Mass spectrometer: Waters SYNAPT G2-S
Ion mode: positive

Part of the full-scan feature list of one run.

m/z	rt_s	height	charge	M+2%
533.418	559	2.8e3	-	-
658.508	563	1.2e4	1	-
723.464	563	1.1e4	-	-
297.279	563	1.0e4	-	-
415.319	563	1.0e4	-	-
271.205	563	9.9e3	-	-
719.467	563	9.6e3	-	-
433.329	563	6.2e3	-	-
647.447	563	3.4e3	-	-
795.484	568	1.2e4	-	-
686.502	568	1.2e4	-	-
373.270	568	1.2e4	-	-
707.432	568	1.1e4	-	-
735.483	568	1.1e4	-	-
779.510	568	1.0e4	-	-
409.291	568	9.8e3	-	-
267.210	568	9.7e3	-	-
663.407	568	8.8e3	-	-
691.457	568	8.4e3	-	-
403.319	568	8.4e3	-	-
839.511	568	8.1e3	-	-
267.268	568	7.4e3	-	-
479.371	568	5.9e3	-	-
331.261	568	5.4e3	-	-
435.308	568	4.6e3	-	-
554.425	571	1.3e4	-	-
637.392	571	1.2e4	-	-
563.334	571	1.2e4	-	-
491.333	571	1.1e4	-	-
337.273	571	1.1e4	1	-
531.328	571	1.1e4	-	-
510.398	571	1.0e4	-	-
603.407	571	1.0e4	-	-
285.221	571	9.7e3	-	-
363.286	571	9.4e3	-	-
529.349	571	9.3e3	-	-
287.237	571	8.9e3	-	-
375.288	571	8.1e3	-	-
659.447	571	7.6e3	-	-
717.431	571	7.5e3	-	-
